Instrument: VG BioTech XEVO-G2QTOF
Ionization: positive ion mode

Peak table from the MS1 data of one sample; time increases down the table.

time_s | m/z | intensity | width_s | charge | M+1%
673 | 245.119 | 4.2e2 | 1 | - | -
673 | 181.125 | 2.8e2 | 1 | - | -
673 | 228.196 | 4.8e2 | 1 | - | -
673 | 198.146 | 2.9e2 | 1 | - | -
674 | 130.160 | 5.2e2 | 2 | - | -
674 | 245.113 | 4.8e2 | 1 | - | -
674 | 501.102 | 3.6e2 | 2 | - | -
674 | 244.190 | 3.9e2 | 2 | - | -
674 | 499.110 | 3.4e2 | 1 | - | -
674 | 349.176 | 3.6e2 | 1 | - | -
674 | 283.259 | 3.3e2 | 1 | - | -
674 | 100.074 | 2.8e2 | 1 | - | -
674 | 594.278 | 3.9e2 | 1 | - | -
674 | 279.232 | 3.5e2 | 2 | - | -
674 | 289.143 | 3.6e2 | 1 | - | -
674 | 153.133 | 4.3e2 | 1 | - | -
674 | 149.026 | 3.6e2 | 0 | - | -
674 | 104.111 | 3.0e2 | 1 | - | -
674 | 189.962 | 2.9e2 | 1 | - | -
674 | 289.149 | 2.8e2 | 1 | - | -
674 | 228.194 | 4.3e2 | 1 | - | -
675 | 100.076 | 4.0e2 | 1 | - | -
675 | 170.098 | 3.0e2 | 1 | - | -
675 | 202.179 | 5.4e2 | 1 | - | -
675 | 391.281 | 3.1e2 | 1 | - | -
675 | 354.407 | 3.8e2 | 1 | - | -
675 | 271.272 | 6.5e2 | 1 | - | -
675 | 198.148 | 2.8e2 | 2 | - | -
676 | 271.278 | 5.5e2 | 1 | - | -
676 | 593.274 | 3.8e2 | 1 | - | -
676 | 235.179 | 3.8e2 | 1 | - | -
676 | 226.182 | 4.1e2 | 1 | - | -
676 | 281.244 | 3.4e2 | 1 | - | -
676 | 142.100 | 3.3e2 | 1 | - | -
676 | 200.164 | 4.6e2 | 3 | - | -
676 | 271.273 | 4.6e2 | 3 | - | -
676 | 251.183 | 3.8e2 | 3 | - | -
676 | 283.263 | 3.7e2 | 1 | - | -
676 | 170.094 | 2.9e2 | 2 | - | -
676 | 354.410 | 2.8e2 | 1 | - | -
676 | 245.113 | 4.2e2 | 2 | 1 | 13
676 | 142.096 | 3.1e2 | 1 | - | -
677 | 254.153 | 4.6e2 | 3 | - | -
677 | 423.309 | 4.1e2 | 0 | - | -
677 | 200.166 | 3.3e2 | 1 | - | -
677 | 207.159 | 3.0e2 | 2 | - | -
677 | 226.179 | 6.5e2 | 1 | - | -
677 | 565.148 | 3.5e2 | 3 | 1 | 34
677 | 289.142 | 4.2e2 | 2 | - | -
677 | 271.277 | 4.4e2 | 1 | - | -
677 | 124.086 | 6.8e2 | 2 | - | -
677 | 367.184 | 3.2e2 | 1 | - | -
677 | 149.022 | 3.1e2 | 4 | - | -
677 | 104.106 | 5.8e2 | 7 | - | -
677 | 245.114 | 5.0e2 | 1 | - | -
677 | 142.095 | 2.8e2 | 1 | - | -
678 | 184.133 | 3.0e2 | 1 | - | -
678 | 187.127 | 3.8e2 | 1 | - | -
678 | 184.987 | 2.9e2 | 2 | - | -
678 | 202.178 | 4.2e2 | 2 | - | -
678 | 226.177 | 5.6e2 | 1 | - | -
678 | 289.142 | 3.9e2 | 1 | - | -
678 | 112.086 | 2.9e2 | 3 | - | -
678 | 143.126 | 5.2e2 | 3 | - | -
678 | 385.352 | 3.9e2 | 1 | - | -
679 | 234.963 | 3.3e2 | 1 | - | -
679 | 281.245 | 2.9e2 | 1 | - | -
680 | 289.139 | 3.8e2 | 1 | - | -
680 | 235.176 | 3.6e2 | 2 | - | -
680 | 149.026 | 3.3e2 | 1 | - | -
680 | 111.016 | 2.9e2 | 1 | - | -
680 | 202.181 | 4.6e2 | 1 | - | -
680 | 245.117 | 4.0e2 | 2 | - | -
680 | 235.182 | 3.7e2 | 3 | - | -
680 | 367.188 | 3.6e2 | 3 | - | -
680 | 289.144 | 3.4e2 | 1 | - | -
680 | 271.278 | 4.1e2 | 2 | - | -
680 | 351.193 | 3.3e2 | 2 | - | -
680 | 200.164 | 3.1e2 | 4 | - | -
680 | 236.962 | 3.1e2 | 1 | - | -
680 | 102.129 | 6.6e2 | 1 | - | -
680 | 170.097 | 3.3e2 | 1 | - | -
680 | 349.177 | 4.2e2 | 2 | - | -
680 | 295.224 | 3.6e2 | 1 | - | -
680 | 187.127 | 3.1e2 | 2 | - | -
680 | 146.980 | 6.0e2 | 3 | - | -
681 | 254.150 | 3.5e2 | 1 | - | -
681 | 184.136 | 3.3e2 | 1 | - | -
681 | 335.201 | 4.4e2 | 1 | - | -
681 | 198.147 | 2.8e2 | 1 | - | -
681 | 226.179 | 6.1e2 | 4 | - | -
681 | 279.090 | 3.6e2 | 2 | - | -
682 | 236.962 | 3.5e2 | 2 | - | -
682 | 610.189 | 3.4e2 | 3 | - | -
682 | 339.341 | 4.2e2 | 2 | - | -
682 | 198.150 | 3.2e2 | 1 | - | -
682 | 565.147 | 3.5e2 | 3 | - | -
682 | 234.965 | 3.2e2 | 2 | - | -
682 | 349.174 | 3.9e2 | 1 | 1 | 30
682 | 335.196 | 3.4e2 | 2 | - | -
682 | 240.157 | 4.9e2 | 2 | - | -
682 | 339.345 | 3.9e2 | 1 | - | -
682 | 610.174 | 4.0e2 | 1 | - | -
683 | 146.984 | 3.5e2 | 1 | - | -
683 | 235.180 | 3.4e2 | 3 | - | -
683 | 207.155 | 3.4e2 | 1 | - | -
683 | 289.142 | 4.4e2 | 4 | - | -
683 | 646.229 | 3.4e2 | 1 | - | -
683 | 525.223 | 2.9e2 | 2 | - | -
683 | 153.142 | 5.4e2 | 0 | - | -
684 | 646.268 | 4.0e2 | 2 | - | -
684 | 339.348 | 3.9e2 | 1 | - | -
684 | 655.276 | 5.4e2 | 1 | 1 | 43
684 | 171.145 | 4.5e2 | 1 | - | -
684 | 647.244 | 3.6e2 | 3 | - | -
684 | 610.192 | 3.3e2 | 2 | - | -
684 | 335.203 | 3.0e2 | 1 | - | -
684 | 202.181 | 3.4e2 | 2 | - | -
684 | 354.410 | 3.2e2 | 3 | - | -
684 | 651.279 | 3.1e2 | 1 | - | -
685 | 631.118 | 3.2e2 | 3 | - | -
685 | 646.245 | 6.0e2 | 2 | - | -
685 | 236.142 | 3.3e2 | 3 | - | -
685 | 136.021 | 3.6e2 | 2 | - | -
685 | 610.182 | 3.4e2 | 1 | - | -
685 | 130.159 | 5.8e2 | 9 | - | -
685 | 153.138 | 5.7e2 | 5 | - | -
687 | 365.162 | 3.3e2 | 2 | - | -
687 | 236.963 | 3.2e2 | 3 | - | -
687 | 289.137 | 4.2e2 | 2 | - | -
687 | 240.166 | 2.9e2 | 3 | - | -
687 | 422.297 | 3.4e2 | 2 | - | -
687 | 104.107 | 4.3e2 | 5 | - | -
687 | 202.181 | 3.9e2 | 3 | - | -
687 | 335.195 | 3.5e2 | 4 | - | -
687 | 254.156 | 3.4e2 | 1 | - | -
687 | 226.179 | 5.4e2 | 2 | - | -
688 | 112.087 | 3.2e2 | 3 | - | -
688 | 202.182 | 3.1e2 | 1 | - | -
688 | 233.077 | 3.3e2 | 1 | - | -
688 | 234.964 | 3.1e2 | 3 | - | -
688 | 941.595 | 3.7e2 | 1 | - | -
688 | 534.311 | 3.1e2 | 3 | - | -
688 | 985.660 | 3.0e2 | 1 | - | -
688 | 353.214 | 3.0e2 | 0 | - | -
688 | 985.631 | 3.7e2 | 1 | - | -
688 | 354.414 | 3.3e2 | 2 | - | -
688 | 351.192 | 3.1e2 | 1 | - | -
689 | 236.144 | 3.4e2 | 2 | - | -
689 | 898.589 | 5.6e2 | 1 | - | -
689 | 170.091 | 2.8e2 | 2 | - | -
689 | 335.200 | 4.1e2 | 3 | 1 | 24
689 | 245.115 | 6.3e2 | 11 | - | -
689 | 279.161 | 5.6e2 | 1 | - | -
689 | 170.095 | 3.3e2 | 1 | - | -
689 | 233.078 | 3.2e2 | 1 | - | -
689 | 853.547 | 5.4e2 | 1 | - | -
689 | 436.340 | 4.1e2 | 2 | - | -
689 | 100.078 | 2.9e2 | 1 | - | -
689 | 167.034 | 7.0e2 | 3 | - | -
689 | 202.181 | 2.9e2 | 1 | - | -
690 | 876.663 | 2.8e2 | 1 | - | -
690 | 254.154 | 4.1e2 | 1 | - | -
690 | 985.641 | 5.4e2 | 1 | 1 | 58
690 | 143.126 | 3.4e2 | 1 | - | -
690 | 171.149 | 6.6e2 | 5 | - | -
690 | 855.559 | 4.0e2 | 1 | - | -
690 | 565.142 | 3.4e2 | 1 | - | -
690 | 898.601 | 5.7e2 | 1 | 1 | 47
690 | 854.569 | 6.5e2 | 2 | - | -
690 | 338.342 | 5.3e2 | 1 | - | -
690 | 431.240 | 3.7e2 | 3 | - | -
690 | 251.183 | 3.3e2 | 0 | - | -
690 | 832.640 | 2.9e2 | 2 | 1 | 74
691 | 899.591 | 4.3e2 | 2 | - | -
691 | 371.314 | 3.7e2 | 1 | - | -
691 | 153.141 | 4.9e2 | 1 | - | -
691 | 170.098 | 3.0e2 | 1 | - | -
691 | 490.288 | 6.3e2 | 2 | 2 | 30
691 | 985.653 | 4.0e2 | 2 | - | -
691 | 631.121 | 3.2e2 | 2 | - | -
691 | 226.183 | 3.3e2 | 1 | - | -
691 | 854.554 | 4.2e2 | 1 | - | -
691 | 240.160 | 4.1e2 | 5 | - | -
691 | 236.964 | 3.1e2 | 2 | - | -
692 | 942.630 | 3.9e2 | 1 | - | -
692 | 941.639 | 4.9e2 | 1 | - | -
692 | 788.625 | 3.7e2 | 1 | - | -
692 | 349.180 | 3.7e2 | 2 | - | -
692 | 722.487 | 3.6e2 | 1 | 1 | 66
692 | 490.300 | 3.3e2 | 1 | - | -
692 | 565.152 | 3.3e2 | 3 | - | -
692 | 335.200 | 3.3e2 | 1 | - | -
692 | 289.141 | 5.0e2 | 3 | - | -
692 | 788.607 | 3.6e2 | 3 | - | -
692 | 365.164 | 3.5e2 | 1 | - | -
692 | 512.302 | 5.2e2 | 4 | 2 | 59
692 | 245.118 | 5.0e2 | 1 | - | -
692 | 656.528 | 4.2e2 | 1 | - | -
692 | 338.342 | 5.7e2 | 2 | - | -
692 | 409.274 | 3.4e2 | 4 | - | -
692 | 744.596 | 3.3e2 | 1 | - | -
692 | 392.284 | 4.0e2 | 1 | - | -
692 | 351.192 | 3.8e2 | 1 | - | -
693 | 766.497 | 3.3e2 | 3 | - | -
693 | 335.196 | 5.1e2 | 5 | - | -
693 | 722.487 | 5.9e2 | 0 | - | -
693 | 810.538 | 6.6e2 | 2 | - | -
693 | 371.313 | 3.2e2 | 1 | - | -
693 | 353.209 | 3.0e2 | 1 | - | -
693 | 111.020 | 4.3e2 | 2 | - | -
693 | 363.154 | 2.9e2 | 2 | - | -
693 | 855.572 | 2.9e2 | 1 | - | -
693 | 612.508 | 4.6e2 | 1 | - | -
693 | 240.160 | 3.5e2 | 1 | - | -
693 | 788.614 | 3.1e2 | 1 | - | -
693 | 349.177 | 6.1e2 | 1 | - | -
693 | 678.464 | 6.1e2 | 1 | 1 | 43
694 | 429.238 | 7.5e2 | 1 | - | -
694 | 810.545 | 6.3e2 | 4 | - | -
694 | 876.662 | 3.0e2 | 2 | - | -
694 | 678.451 | 4.3e2 | 2 | - | -
694 | 941.641 | 3.4e2 | 1 | - | -
694 | 723.498 | 3.3e2 | 1 | - | -
694 | 656.534 | 7.0e2 | 4 | - | -
694 | 765.497 | 6.2e2 | 1 | - | -
694 | 226.176 | 3.4e2 | 3 | - | -
694 | 635.445 | 3.2e2 | 2 | - | -
694 | 568.471 | 5.9e2 | 2 | 1 | 39
694 | 338.340 | 5.3e2 | 1 | - | -
694 | 678.473 | 4.8e2 | 3 | - | -
694 | 811.541 | 3.3e2 | 2 | - | -
694 | 207.159 | 3.1e2 | 1 | - | -
694 | 767.508 | 2.9e2 | 1 | - | -
694 | 744.597 | 4.2e2 | 1 | 1 | 25
694 | 254.153 | 3.9e2 | 3 | - | -
694 | 546.380 | 2.9e2 | 1 | - | -
695 | 612.503 | 6.4e2 | 2 | - | -
695 | 524.453 | 5.0e2 | 1 | - | -
695 | 143.125 | 3.3e2 | 4 | - | -
695 | 607.293 | 3.0e2 | 1 | - | -
695 | 899.583 | 2.9e2 | 1 | - | -
695 | 855.550 | 2.9e2 | 1 | - | -
695 | 490.288 | 3.9e2 | 4 | - | -
695 | 767.518 | 3.1e2 | 5 | - | -
695 | 234.963 | 3.0e2 | 5 | - | -
695 | 245.115 | 6.7e2 | 4 | - | -
695 | 429.234 | 3.8e2 | 1 | - | -
695 | 480.423 | 3.6e2 | 1 | - | -
695 | 657.527 | 3.2e2 | 1 | - | -
695 | 744.571 | 3.1e2 | 1 | - | -
695 | 722.484 | 4.5e2 | 1 | - | -
695 | 124.089 | 3.9e2 | 1 | - | -
695 | 634.446 | 5.3e2 | 2 | - | -
695 | 635.439 | 3.2e2 | 2 | - | -
695 | 502.351 | 3.5e2 | 2 | - | -
695 | 349.171 | 3.1e2 | 1 | - | -
695 | 335.204 | 2.9e2 | 2 | - | -
695 | 613.509 | 2.9e2 | 2 | - | -
696 | 941.610 | 5.1e2 | 1 | 1 | 44
696 | 546.386 | 4.6e2 | 2 | - | -
696 | 240.159 | 4.1e2 | 1 | - | -
696 | 524.444 | 4.0e2 | 1 | - | -
696 | 480.428 | 3.4e2 | 2 | 1 | 35
696 | 744.579 | 4.0e2 | 1 | - | -
696 | 854.583 | 3.8e2 | 1 | - | -
696 | 788.609 | 3.0e2 | 1 | 1 | 53
696 | 766.513 | 5.3e2 | 1 | - | -
696 | 568.478 | 5.1e2 | 1 | - | -
696 | 351.193 | 3.7e2 | 2 | - | -
696 | 235.181 | 3.1e2 | 1 | - | -
696 | 897.605 | 5.6e2 | 1 | - | -
696 | 898.585 | 3.5e2 | 1 | 1 | 55
696 | 349.179 | 5.6e2 | 1 | - | -
696 | 722.489 | 4.7e2 | 2 | 1 | 41
696 | 235.176 | 3.2e2 | 1 | - | -
696 | 100.076 | 3.1e2 | 1 | - | -
696 | 546.373 | 2.9e2 | 1 | - | -
697 | 633.445 | 6.3e2 | 1 | - | -
697 | 146.980 | 5.6e2 | 2 | - | -
697 | 941.618 | 4.3e2 | 1 | - | -
697 | 786.451 | 4.1e2 | 2 | - | -
697 | 525.447 | 2.8e2 | 1 | - | -
697 | 941.599 | 4.3e2 | 1 | - | -
697 | 809.569 | 3.8e2 | 1 | - | -
697 | 102.091 | 2.9e2 | 1 | - | -
697 | 236.143 | 3.2e2 | 3 | - | -
697 | 524.462 | 2.8e2 | 1 | - | -
697 | 785.440 | 3.3e2 | 2 | - | -
697 | 765.501 | 6.8e2 | 1 | - | -
697 | 367.186 | 3.6e2 | 2 | - | -
697 | 785.481 | 3.4e2 | 1 | - | -
697 | 678.467 | 3.9e2 | 1 | - | -
697 | 240.158 | 3.5e2 | 1 | - | -
698 | 810.536 | 4.4e2 | 1 | - | -
698 | 159.119 | 3.0e2 | 1 | - | -
698 | 153.143 | 2.9e2 | 1 | - | -
698 | 766.522 | 4.5e2 | 1 | - | -
698 | 187.126 | 3.7e2 | 1 | - | -
698 | 656.539 | 3.2e2 | 1 | - | -
698 | 365.166 | 3.2e2 | 1 | - | -
698 | 351.192 | 3.7e2 | 1 | - | -
698 | 722.498 | 3.0e2 | 1 | - | -
698 | 171.153 | 5.0e2 | 1 | - | -
698 | 335.198 | 4.5e2 | 1 | - | -
698 | 898.594 | 4.8e2 | 2 | - | -
698 | 854.564 | 3.3e2 | 1 | - | -
698 | 236.142 | 3.1e2 | 1 | - | -
698 | 633.429 | 5.7e2 | 1 | - | -
699 | 633.418 | 4.0e2 | 2 | - | -
699 | 281.302 | 3.4e2 | 1 | - | -
699 | 365.172 | 3.2e2 | 1 | - | -
699 | 722.490 | 3.6e2 | 1 | - | -
699 | 678.474 | 3.2e2 | 1 | - | -
699 | 568.471 | 3.0e2 | 1 | - | -
699 | 765.515 | 7.4e2 | 1 | - | -
699 | 240.156 | 4.8e2 | 2 | - | -
699 | 146.981 | 4.4e2 | 3 | - | -
699 | 349.174 | 4.1e2 | 3 | - | -
699 | 809.547 | 6.2e2 | 1 | - | -
699 | 419.321 | 3.9e2 | 2 | 1 | 36
699 | 766.520 | 3.5e2 | 1 | - | -
699 | 365.160 | 3.5e2 | 1 | - | -
699 | 338.337 | 3.2e2 | 1 | - | -
699 | 898.582 | 2.8e2 | 1 | 1 | 45
699 | 721.499 | 5.5e2 | 2 | 1 | 39
700 | 633.428 | 5.7e2 | 1 | - | -
700 | 236.966 | 3.1e2 | 1 | - | -
700 | 677.451 | 5.2e2 | 1 | - | -
700 | 413.298 | 4.3e2 | 2 | - | -
700 | 941.631 | 3.4e2 | 1 | - | -
700 | 354.410 | 3.0e2 | 1 | - | -
700 | 200.167 | 2.9e2 | 1 | - | -
700 | 171.151 | 4.9e2 | 1 | 1 | 16
700 | 234.963 | 3.0e2 | 2 | - | -
700 | 721.478 | 5.3e2 | 1 | - | -
700 | 853.576 | 4.3e2 | 1 | - | -
700 | 351.186 | 4.0e2 | 1 | - | -
701 | 143.126 | 3.1e2 | 4 | - | -
701 | 399.191 | 2.9e2 | 2 | - | -
701 | 457.270 | 5.3e2 | 1 | - | -
701 | 335.194 | 4.3e2 | 1 | - | -
701 | 158.120 | 6.7e2 | 1 | - | -
701 | 545.383 | 3.7e2 | 2 | - | -
701 | 501.360 | 3.4e2 | 1 | - | -
701 | 399.198 | 3.2e2 | 1 | - | -
701 | 245.109 | 2.8e2 | 1 | - | -
701 | 351.196 | 3.8e2 | 0 | - | -
701 | 200.167 | 3.2e2 | 1 | - | -
701 | 525.232 | 3.3e2 | 1 | - | -
701 | 677.469 | 4.7e2 | 1 | - | -
701 | 236.142 | 3.3e2 | 2 | - | -
701 | 897.573 | 3.1e2 | 2 | - | -
701 | 367.181 | 5.0e2 | 2 | - | -
701 | 897.603 | 3.7e2 | 1 | - | -
702 | 226.179 | 5.3e2 | 3 | - | -
702 | 381.162 | 3.4e2 | 0 | - | -
702 | 413.306 | 3.0e2 | 1 | - | -
702 | 457.326 | 2.9e2 | 1 | - | -
702 | 351.190 | 6.4e2 | 1 | - | -
702 | 367.189 | 5.9e2 | 4 | - | -
702 | 153.138 | 6.7e2 | 2 | - | -
702 | 721.494 | 4.5e2 | 1 | - | -
702 | 254.154 | 4.4e2 | 1 | - | -
702 | 413.299 | 3.2e2 | 1 | - | -
702 | 419.315 | 7.5e2 | 3 | - | -
702 | 171.151 | 4.6e2 | 2 | - | -
702 | 365.169 | 4.2e2 | 1 | - | -
702 | 501.354 | 3.3e2 | 1 | - | -
703 | 809.529 | 4.7e2 | 1 | 1 | 47
703 | 365.176 | 3.1e2 | 2 | - | -
703 | 353.212 | 3.3e2 | 1 | - | -
703 | 149.022 | 2.9e2 | 1 | - | -
704 | 637.423 | 3.9e2 | 1 | - | -
704 | 419.317 | 7.4e2 | 3 | - | -
704 | 236.144 | 3.9e2 | 3 | - | -
704 | 633.424 | 3.3e2 | 1 | - | -
704 | 225.172 | 4.9e2 | 1 | - | -
704 | 354.409 | 4.2e2 | 4 | - | -
704 | 202.180 | 2.9e2 | 3 | - | -
704 | 429.243 | 2.8e2 | 1 | - | -
705 | 226.179 | 4.1e2 | 2 | - | -
705 | 353.207 | 3.6e2 | 1 | - | -
705 | 363.153 | 2.8e2 | 1 | - | -
705 | 367.185 | 4.4e2 | 3 | - | -
705 | 589.407 | 3.2e2 | 2 | - | -
705 | 351.194 | 4.8e2 | 2 | 1 | 37
705 | 130.159 | 5.8e2 | 3 | - | -
705 | 104.107 | 4.9e2 | 2 | - | -
705 | 354.414 | 3.0e2 | 1 | - | -
705 | 240.159 | 5.2e2 | 3 | - | -
705 | 171.149 | 6.5e2 | 4 | - | -
705 | 254.151 | 3.6e2 | 1 | - | -
706 | 289.142 | 6.1e2 | 2 | - | -
706 | 335.198 | 6.1e2 | 11 | - | -
706 | 146.980 | 4.7e2 | 1 | - | -
706 | 136.021 | 2.9e2 | 1 | - | -
707 | 143.124 | 4.6e2 | 1 | - | -
707 | 111.020 | 3.6e2 | 4 | - | -
707 | 367.193 | 2.9e2 | 2 | - | -
